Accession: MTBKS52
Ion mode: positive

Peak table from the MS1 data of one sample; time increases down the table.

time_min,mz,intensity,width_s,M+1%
17.46,531.458,3.7e1,10,-
17.46,555.558,3.3e1,4,-
17.46,541.559,2.0e1,3,-
17.47,601.532,6.1e1,6,-
17.47,659.624,6.0e1,3,-
17.47,642.594,5.7e1,5,-
17.47,687.632,5.0e1,4,-
17.47,546.499,4.6e1,9,-
17.47,699.615,4.2e1,4,-
17.47,217.105,3.1e1,9,-
17.47,761.754,2.3e1,5,-
17.47,424.363,2.3e1,6,-
17.47,500.513,1.8e1,8,-
17.48,643.581,6.1e1,7,-
17.48,706.700,5.9e1,2,-
17.48,710.677,4.6e1,5,-
17.48,758.679,3.7e1,3,-
17.48,691.504,2.8e1,5,-
17.48,339.341,2.5e1,5,-
17.48,583.478,2.0e1,5,-
17.48,336.302,1.8e1,4,-
17.49,551.525,6.1e1,16,-
17.49,657.598,5.3e1,3,-
17.49,597.521,4.3e1,6,-
17.49,508.476,3.9e1,3,-
17.50,603.556,6.0e1,11,-
17.50,656.602,5.7e1,7,-
17.50,539.529,5.0e1,4,-
17.50,599.515,4.4e1,3,-
17.50,683.626,4.3e1,14,-
17.50,711.655,3.5e1,6,-
17.50,445.314,3.2e1,6,-
17.50,467.433,1.6e1,5,-
17.50,124.088,1.5e1,6,-
17.50,581.576,6.1e1,10,-
17.50,687.643,5.2e1,5,-
17.50,613.533,4.3e1,3,-
17.50,504.453,3.1e1,5,-
17.50,790.722,1.6e1,6,-
17.51,720.690,5.5e1,8,-
17.51,669.593,5.2e1,4,-
17.51,526.526,5.2e1,4,-
17.51,629.566,5.2e1,10,-
17.51,525.512,3.6e1,7,-
17.51,507.453,2.8e1,5,-
17.51,515.420,2.1e1,4,-
17.52,615.561,6.2e1,11,-
17.52,549.503,5.4e1,7,-
17.52,406.329,2.8e1,12,-
17.52,492.450,2.5e1,6,-
17.53,601.516,6.4e1,4,-
17.53,572.501,4.7e1,6,-
17.53,689.662,4.7e1,4,-
17.53,728.667,4.0e1,4,-
17.53,545.469,3.9e1,9,-
17.53,712.657,3.7e1,3,-
17.53,713.636,3.3e1,4,-
17.53,380.329,2.3e1,11,-
17.53,785.704,1.8e1,4,-
17.54,640.617,6.3e1,7,-
17.54,567.561,5.5e1,11,-
17.54,510.503,4.4e1,16,-
17.54,758.726,3.0e1,4,-
17.54,599.635,1.6e1,3,-
17.55,510.494,5.6e1,6,52
17.55,537.511,4.9e1,16,-
17.55,532.478,4.4e1,16,-
17.55,723.670,4.4e1,3,-
17.55,556.584,2.5e1,4,-
17.56,684.626,6.2e1,4,-
17.56,643.588,5.4e1,4,-
17.56,671.609,5.4e1,9,-
17.56,549.514,4.8e1,3,-
17.56,613.540,4.1e1,2,-
17.56,703.661,3.8e1,4,-
17.56,491.426,2.1e1,6,-
17.56,182.190,6.0e1,12,-
17.56,641.576,4.3e1,4,-
17.56,693.680,4.2e1,4,-
17.56,543.463,2.5e1,4,-
17.56,516.454,2.2e1,5,-
17.56,483.469,1.8e1,3,-
17.56,467.425,1.7e1,6,-
17.56,173.077,1.2e1,6,-
17.57,565.548,5.9e1,8,-
17.57,716.693,5.2e1,4,-
17.57,503.416,2.3e1,4,-
17.58,663.646,5.9e1,3,-
17.58,413.268,4.3e1,5,-
17.58,571.483,4.0e1,4,-
17.58,746.702,3.8e1,5,-
17.58,466.435,1.4e1,4,-
17.59,429.313,3.9e1,7,-
17.59,399.310,2.8e1,7,-
17.59,304.975,2.4e1,4,-
17.59,507.465,2.3e1,5,-
17.60,145.988,3.5e1,7,-
17.60,765.539,3.0e1,6,-
17.61,586.528,4.8e1,7,-
17.61,401.282,4.5e1,6,-
